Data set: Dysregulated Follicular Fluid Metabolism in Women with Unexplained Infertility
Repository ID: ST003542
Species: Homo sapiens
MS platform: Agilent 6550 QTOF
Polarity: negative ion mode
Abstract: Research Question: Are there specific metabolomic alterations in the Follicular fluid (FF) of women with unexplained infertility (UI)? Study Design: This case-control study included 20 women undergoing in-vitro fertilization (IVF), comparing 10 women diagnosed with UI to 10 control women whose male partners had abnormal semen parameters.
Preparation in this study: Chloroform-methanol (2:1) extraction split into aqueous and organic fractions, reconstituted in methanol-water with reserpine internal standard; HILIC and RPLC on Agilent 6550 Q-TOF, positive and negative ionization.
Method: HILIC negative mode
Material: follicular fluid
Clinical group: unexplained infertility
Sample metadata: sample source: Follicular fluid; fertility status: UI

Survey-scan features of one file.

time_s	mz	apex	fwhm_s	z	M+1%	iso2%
906	397.1629	3.6e2	18	-	-	-
909	162.0376	6.7e2	82	-	-	-
909	524.0629	6.3e2	79	-	-	-
909	135.0452	3.9e2	29	-	-	-
909	329.2289	3.0e2	15	-	-	-
911	299.0205	1.5e3	50	-	-	-
911	217.0266	4.9e2	25	-	-	-
911	405.1008	4.6e2	62	-	-	-
911	212.9227	3.2e2	12	-	-	-
912	229.1138	7.2e2	37	-	-	-
912	255.0135	6.6e2	105	-	-	-
912	306.0572	5.8e2	64	-	-	-
912	207.0447	4.4e2	15	-	-	-
912	372.1010	4.0e2	46	-	-	-
912	367.1119	3.9e2	33	-	-	-
912	149.0425	3.1e2	14	-	-	-
912	233.9998	3.1e2	12	-	-	-
912	205.0316	3.1e2	18	-	-	-
912	188.0341	3.0e2	19	-	-	-
914	415.1032	1.2e3	98	-	-	-
914	487.0591	7.6e2	21	-	-	-
914	358.0901	4.2e2	28	-	-	-
914	309.1091	4.1e2	23	-	-	-
914	121.0268	3.6e2	14	-	-	-
914	295.1346	3.6e2	12	-	-	-
917	197.0517	8.3e2	44	-	-	-
917	176.8317	7.3e2	41	-	-	-
917	428.1150	5.7e2	57	-	-	-
917	419.0707	5.0e2	18	-	-	-
917	292.1005	4.8e2	24	-	-	-
917	708.0802	3.9e2	41	-	-	-
917	140.0315	2.9e2	22	-	-	-
918	170.8295	1.5e3	201	-	-	-
918	147.0261	1.2e3	59	-	-	-
918	256.0546	8.9e2	115	-	-	-
918	433.1681	6.2e2	18	-	-	-
918	159.0254	5.1e2	44	-	-	-
918	424.0890	4.9e2	112	-	-	-
918	518.0589	4.1e2	65	-	-	-
918	324.0911	4.1e2	61	-	-	-
918	513.1720	3.7e2	35	-	-	-
918	235.0050	3.5e2	27	-	-	-
918	449.0817	3.1e2	19	-	-	-
918	355.1433	2.7e2	12	-	-	-
920	298.0257	9.5e2	42	-	-	-
920	442.0980	8.3e2	93	-	-	-
920	436.0721	6.0e2	25	-	-	-
920	574.2710	5.1e2	133	-	-	-
920	178.0321	4.8e2	72	-	-	-
920	339.0281	4.2e2	17	-	-	-
920	343.0627	3.6e2	16	-	-	-
920	502.0654	3.2e2	14	-	-	-
920	483.0521	2.7e2	17	-	-	-
922	279.0336	5.6e2	44	-	-	-
922	268.0808	5.1e2	21	-	-	-
922	320.0882	4.0e2	30	-	-	-
923	236.0699	6.0e2	26	-	-	-
923	238.0472	5.1e2	35	-	-	-
923	261.1291	4.5e2	69	-	-	-
923	362.0973	4.5e2	13	-	-	-
923	110.0215	4.4e2	50	-	-	-
923	443.2000	3.9e2	9	-	-	-
923	118.9769	3.1e2	44	-	-	-
925	443.0908	1.0e3	24	-	-	-
925	254.0179	6.4e2	26	-	-	-
925	179.0495	5.1e2	14	-	-	-
925	731.0185	4.0e2	125	-	-	-
925	211.0489	3.8e2	19	-	-	-
925	449.0902	3.5e2	25	-	-	-
925	158.9751	2.9e2	18	-	-	-
929	265.0883	8.7e2	89	-	-	-
929	474.2087	4.3e2	76	-	-	-
929	203.8281	3.8e2	23	-	-	-
929	179.0172	3.5e2	29	-	-	-
930	193.0447	1.1e3	33	-	-	-
930	318.0869	6.3e2	19	-	-	-
930	314.1420	6.2e2	153	-	-	-
930	352.1155	5.0e2	18	-	-	-
930	386.1452	4.2e2	79	-	-	-
930	252.0131	3.6e2	23	-	-	-
930	393.2716	3.6e2	28	-	-	-
930	275.1014	3.4e2	18	-	-	-
930	358.0105	2.7e2	17	-	-	-
932	174.0504	6.8e2	18	-	-	-
932	212.9234	5.9e2	51	-	-	-
932	317.0207	5.2e2	19	-	-	-
932	518.0541	5.2e2	33	-	-	-
932	129.0529	4.4e2	16	-	-	-
932	149.0433	4.0e2	15	-	-	-
932	330.9935	3.7e2	22	-	-	-
932	157.8585	3.3e2	14	-	-	-
932	198.8708	3.3e2	9	-	-	-
932	542.1985	3.2e2	26	-	-	-
934	333.1016	8.9e2	63	-	-	-
934	488.1614	6.0e2	40	-	-	-
934	234.0768	4.5e2	21	-	-	-
934	220.1434	4.0e2	15	-	-	-
935	113.0222	4.9e2	24	-	-	-
935	474.1609	4.5e2	42	-	-	-
935	427.2112	4.4e2	112	-	-	-
935	528.2201	4.3e2	35	-	-	-
935	451.5728	4.2e2	19	-	-	-
935	197.0467	4.2e2	14	-	-	-
935	203.0163	3.8e2	47	-	-	-
935	503.1692	3.3e2	41	-	-	-
935	516.5585	3.1e2	15	-	-	-
937	318.0551	5.1e2	11	-	-	-
937	419.0743	4.2e2	17	-	-	-
937	332.9114	4.0e2	25	-	-	-
937	177.9084	4.0e2	35	-	-	-
937	411.0570	3.5e2	23	-	-	-
937	387.1029	3.5e2	20	-	-	-
937	455.0618	3.3e2	14	-	-	-
937	339.1584	3.2e2	28	-	-	-
937	218.0985	2.9e2	14	-	-	-
937	329.0116	2.6e2	12	-	-	-
940	168.8323	1.3e3	127	-	-	-
940	209.0255	8.7e2	100	-	-	-
940	208.9100	6.6e2	46	-	-	-
940	343.1000	4.8e2	18	-	-	-
940	323.0924	4.5e2	57	-	-	-
940	817.1350	4.4e2	29	-	-	-
940	192.0537	4.1e2	39	-	-	-
940	650.0688	4.1e2	19	-	-	-
940	263.8849	4.0e2	70	-	-	-
940	618.2952	3.9e2	148	-	-	-
940	485.1680	3.6e2	19	-	-	-
940	312.9815	2.5e2	24	-	-	-
941	220.0601	9.2e2	146	-	-	-
941	495.5608	7.0e2	77	-	-	-
941	387.0959	5.9e2	69	-	-	-
941	263.1018	5.3e2	165	-	-	-
941	150.8854	5.2e2	52	-	-	-
941	503.0620	4.1e2	6	-	-	-
941	502.0663	4.0e2	46	-	-	-
941	281.0448	3.8e2	17	-	-	-
941	460.1659	3.7e2	15	-	-	-
944	372.0955	3.5e2	15	-	-	-
944	559.2032	3.3e2	17	-	-	-
946	257.0653	1.7e3	307	-	-	-
946	258.0536	7.0e2	15	-	-	-
946	297.0801	6.7e2	15	-	-	-
946	276.9733	4.2e2	15	-	-	-
946	393.2720	3.4e2	22	-	-	-
946	339.1173	3.0e2	17	-	-	-
947	402.1372	1.2e3	20	-	-	-
947	333.1009	9.7e2	46	-	-	-
947	236.0735	6.0e2	17	-	-	-
947	305.0589	4.5e2	21	-	-	-
947	468.1062	3.6e2	40	-	-	-
947	140.0323	3.6e2	24	-	-	-
949	215.0262	1.1e3	97	-	-	-
949	473.0690	7.5e2	68	-	-	-
949	245.0909	7.1e2	20	-	-	-
949	347.1267	5.9e2	23	-	-	-
949	352.1122	5.0e2	25	-	-	-
949	135.0440	4.9e2	46	-	-	-
949	376.0986	4.8e2	12	-	-	-
949	342.0182	3.7e2	27	-	-	-
952	420.0977	7.2e2	66	-	-	-
952	545.2441	4.2e2	46	-	-	-
952	429.0680	3.9e2	36	-	-	-
952	499.1567	3.6e2	17	-	-	-
952	297.1491	3.3e2	18	-	-	-
953	339.1197	4.2e2	16	-	-	-
953	312.9039	3.9e2	20	-	-	-
953	358.0869	3.3e2	40	-	-	-
953	277.1190	3.2e2	11	-	-	-
953	415.1416	3.1e2	15	-	-	-
955	174.8341	1.4e3	104	-	-	-
955	254.0186	5.8e2	12	-	-	-
955	217.0440	5.3e2	26	-	-	-
955	334.1367	5.3e2	27	-	-	-
955	213.9680	4.8e2	22	-	-	-
955	403.1386	4.0e2	22	-	-	-
955	397.0945	3.9e2	39	-	-	-
955	483.0535	3.2e2	20	-	-	-
955	341.0295	2.9e2	13	-	-	-
958	431.1177	1.3e3	219	-	-	-
958	502.1975	6.0e2	17	-	-	-
958	200.8013	5.2e2	95	-	-	-
958	560.1929	4.8e2	132	-	-	-
959	343.0692	4.3e2	28	-	-	-
959	323.0665	4.2e2	21	-	-	-
959	513.1712	2.7e2	7	-	-	-
960	189.0195	1.7e3	456	-	-	-
960	353.0716	7.2e2	32	-	-	-
960	203.0530	6.1e2	51	-	-	-
960	375.8941	5.5e2	111	-	-	-
960	309.1676	4.9e2	51	-	-	-
960	252.0126	4.1e2	14	-	-	-
960	305.0558	3.9e2	14	-	-	-
960	480.0680	3.6e2	11	-	-	-
963	573.2664	1.6e3	217	-	-	-
963	193.0454	1.0e3	11	-	-	-
963	277.0482	7.9e2	56	-	-	-
963	318.0545	5.4e2	19	-	-	-
963	292.0980	5.1e2	81	-	-	-
963	229.1130	4.8e2	32	-	-	-
963	817.1283	3.6e2	10	-	-	-
963	367.1131	3.6e2	18	-	-	-
964	218.0626	7.9e2	92	-	-	-
964	219.0454	7.4e2	60	-	-	-
964	205.0303	4.6e2	38	-	-	-
964	235.0032	4.4e2	37	-	-	-
964	234.0016	4.3e2	30	-	-	-
964	471.2377	4.0e2	26	-	-	-
964	329.0061	3.9e2	23	-	-	-
964	443.1956	3.7e2	12	-	-	-
966	193.0320	1.2e3	77	-	-	-
966	260.8112	6.9e2	30	-	-	-
966	118.9776	4.1e2	44	-	-	-
966	119.0319	3.9e2	20	-	-	-
966	411.0565	3.8e2	24	-	-	-
966	481.1273	3.3e2	40	-	-	-
966	488.2202	3.3e2	18	-	-	-
969	402.1351	1.3e3	26	-	-	-
969	419.1188	8.0e2	69	-	-	-
969	501.0607	4.6e2	46	-	-	-
969	207.0298	4.3e2	34	-	-	-
969	272.9292	4.0e2	12	-	-	-
969	445.1723	3.9e2	27	-	-	-
969	204.0477	3.4e2	9	-	-	-
969	324.0303	2.7e2	15	-	-	-
970	375.0971	8.9e2	109	-	-	-
970	174.0540	8.8e2	46	-	-	-
970	420.0950	6.0e2	35	-	-	-
970	196.0312	5.9e2	15	-	-	-
970	126.0171	5.8e2	22	-	-	-
970	450.0625	4.7e2	31	-	-	-
970	503.1708	3.6e2	17	-	-	-
971	325.0695	1.2e3	65	-	-	-
971	306.0554	6.4e2	49	-	-	-
971	232.9204	4.5e2	48	-	-	-
971	275.1017	3.7e2	12	-	-	-
971	346.1383	2.9e2	17	-	-	-
974	187.0690	9.7e2	109	-	-	-
974	360.1007	7.2e2	81	-	-	-
974	339.0301	4.5e2	46	-	-	-
974	222.0558	3.2e2	17	-	-	-
974	292.0330	2.6e2	12	-	-	-
975	238.0464	6.8e2	16	-	-	-
975	404.1355	5.4e2	76	-	-	-
975	474.1691	4.8e2	18	-	-	-
975	323.0691	4.7e2	21	-	-	-
975	149.0060	4.5e2	41	-	-	-
975	113.0215	4.1e2	17	-	-	-
975	455.0617	2.9e2	22	-	-	-
976	529.2425	1.4e3	126	-	-	-
976	334.1366	4.7e2	17	-	-	-
976	110.0220	4.7e2	24	-	-	-
978	351.0882	9.0e2	151	-	-	-
978	428.1189	5.7e2	36	-	-	-
978	238.0482	5.4e2	21	-	-	-
978	203.0504	4.4e2	22	-	-	-
978	279.0321	4.3e2	13	-	-	-
978	343.0667	4.3e2	19	-	-	-
978	299.0758	2.8e2	16	-	-	-
980	443.0928	1.2e3	280	-	-	-
980	171.0157	7.7e2	30	-	-	-
980	310.0901	6.1e2	32	-	-	-
980	311.1639	5.5e2	83	-	-	-
980	208.9095	5.2e2	23	-	-	-
980	397.1664	5.0e2	65	-	-	-
980	440.1135	4.8e2	128	-	-	-
980	188.0333	4.5e2	18	-	-	-
980	101.0213	4.0e2	56	-	-	-
980	449.0890	3.6e2	14	-	-	-
981	289.0645	1.1e3	189	-	-	-
981	353.0679	7.9e2	14	-	-	-
981	318.0893	6.9e2	7	-	-	-
981	442.0958	6.8e2	14	-	-	-
981	254.0398	6.4e2	47	-	-	-
981	122.0218	5.0e2	20	-	-	-
981	130.9634	3.8e2	8	-	-	-
981	332.9111	3.1e2	13	-	-	-
981	196.9919	3.0e2	14	-	-	-
982	436.0733	7.9e2	42	-	-	-
982	309.1058	4.7e2	16	-	-	-
982	402.9909	2.8e2	16	-	-	-
985	391.0970	8.3e2	22	-	-	-
985	268.0811	5.8e2	55	-	-	-
985	530.2445	5.0e2	81	-	-	-
985	203.8264	3.5e2	17	-	-	-
986	187.0693	7.8e2	17	-	-	-
986	532.1965	5.1e2	29	-	-	-
986	188.0531	4.7e2	18	-	-	-
986	166.0463	4.4e2	28	-	-	-
986	450.0953	3.8e2	66	-	-	-
986	272.9322	3.0e2	7	-	-	-
987	378.0858	5.9e2	32	-	-	-
987	192.0537	5.2e2	32	-	-	-
987	445.1819	4.2e2	22	-	-	-
990	174.0500	8.3e2	24	-	-	-
990	297.0767	7.9e2	33	-	-	-
990	270.9360	6.0e2	26	-	-	-
990	163.0195	5.8e2	16	-	-	-
992	171.0122	9.4e2	23	-	-	-
992	424.0882	5.2e2	26	-	-	-
992	626.4965	4.8e2	9	-	-	-
994	396.0970	6.0e2	117	-	-	-
994	370.1119	5.5e2	29	-	-	-
994	811.0373	5.3e2	17	-	-	-
994	474.2100	4.8e2	15	-	-	-
998	577.3473	1.6e3	18	-	-	-
998	506.2829	1.1e3	10	-	-	-
998	309.0425	8.4e2	243	-	-	-
998	501.1710	7.7e2	126	-	-	-
998	254.0185	7.7e2	24	-	-	-
998	502.2029	7.4e2	93	-	-	-
998	404.1389	5.5e2	18	-	-	-
1000	367.2375	1.0e3	20	-	-	-
1000	421.0944	8.9e2	20	-	-	-
1000	396.2716	8.8e2	14	-	-	-
1000	437.1961	6.2e2	72	-	-	-
1002	391.0939	1.1e3	18	-	-	-
1002	168.9784	8.8e2	92	-	-	-
1002	387.0986	5.7e2	40	-	-	-
1004	517.3006	1.2e3	10	-	-	-
1004	507.3007	1.1e3	10	-	-	-
1004	481.3244	8.4e2	9	-	-	-
1004	330.0780	6.9e2	63	-	-	-
1008	521.3183	1.6e3	12	-	-	-
1008	698.5234	1.2e3	10	-	-	-
1008	877.0407	9.5e2	19	-	-	-
1008	442.5661	9.4e2	27	-	-	-
1008	481.2217	9.4e2	184	-	-	-
1008	495.2930	9.0e2	9	-	-	-
1008	516.5611	8.4e2	20	-	-	-
1009	696.4550	1.6e3	14	-	-	-
1009	563.3598	1.5e3	15	-	-	-
1009	524.0611	1.1e3	58	-	-	-
1009	445.0618	8.3e2	35	-	-	-
1009	429.2802	8.3e2	17	-	-	-
1010	493.2858	1.5e3	13	-	-	-
1010	443.2953	1.5e3	22	-	-	-
1010	515.0472	1.2e3	17	-	-	-
1012	881.0327	1.5e3	16	-	-	-
1012	843.0304	1.3e3	24	-	-	-
1012	765.0237	1.3e3	29	-	-	-
1012	398.2256	1.0e3	28	-	-	-
1012	433.1669	1.0e3	108	-	-	-
1012	443.0864	1.0e3	17	-	-	-
1012	451.5714	9.9e2	48	-	-	-
1012	693.0182	9.7e2	21	-	-	-
1012	457.1828	9.2e2	31	-	-	-
1012	425.0814	8.6e2	100	-	-	-
1012	386.1473	8.0e2	23	-	-	-
1012	629.0140	8.0e2	35	-	-	-
1015	929.0384	1.7e3	17	-	-	-
1015	943.0413	1.7e3	23	-	-	-
1015	955.0460	1.7e3	24	1	44	97
1015	871.0319	1.7e3	24	-	-	-
1015	945.0433	1.6e3	18	-	-	-
1015	959.0451	1.6e3	12	-	-	-
1015	913.0397	1.6e3	18	1	49	-
1015	809.0221	1.6e3	14	-	-	-
1015	817.0307	1.6e3	21	-	-	-
1015	835.0206	1.5e3	17	-	-	-
1015	795.0189	1.5e3	19	-	-	-
1015	785.0193	1.4e3	27	-	-	-
1015	857.0338	1.3e3	27	1	65	-
1015	747.0139	1.3e3	19	-	-	-
1015	847.0238	1.3e3	29	-	-	-
1015	769.0175	1.2e3	28	-	-	-
1015	739.0187	1.1e3	23	-	-	-
1015	659.0169	9.9e2	17	-	-	-
1015	661.0149	9.9e2	21	-	-	-
1015	651.0191	9.2e2	36	-	-	-
1015	974.0457	9.0e2	10	-	-	-
1015	683.0122	9.0e2	18	-	-	-
1015	924.0359	8.6e2	13	-	-	-
1015	171.0156	8.6e2	16	-	-	-
1015	663.0146	8.5e2	31	-	-	-
1015	639.0081	8.4e2	14	-	-	-
1015	942.0414	8.2e2	11	-	-	-
1017	877.0291	1.7e3	19	-	-	-
1017	919.0328	1.7e3	18	1	44	102
1017	925.0390	1.7e3	18	1	55	97
1017	893.0336	1.7e3	24	-	-	-
1017	855.0294	1.7e3	18	-	-	-
1017	813.0205	1.6e3	24	-	-	-
1017	827.0265	1.6e3	21	-	-	-
1017	895.0294	1.5e3	27	-	-	-
1017	873.0286	1.5e3	27	-	-	-
1017	899.0349	1.5e3	17	-	-	-
1017	897.0328	1.5e3	19	-	-	-
1017	833.0270	1.5e3	21	-	-	-
1017	853.0294	1.5e3	18	-	-	-
1017	859.0248	1.5e3	14	-	-	-
1017	791.0140	1.5e3	12	-	-	-
1017	821.0263	1.4e3	18	-	-	-
1017	839.0334	1.4e3	37	-	-	-
1017	841.0288	1.4e3	27	-	-	-
1017	807.0204	1.4e3	21	-	-	-
1017	803.0267	1.4e3	21	-	-	-
1017	783.0195	1.3e3	11	-	-	-
1017	797.0219	1.3e3	15	-	-	-
1017	771.0209	1.3e3	15	-	-	-
1017	745.0216	1.3e3	27	-	-	-
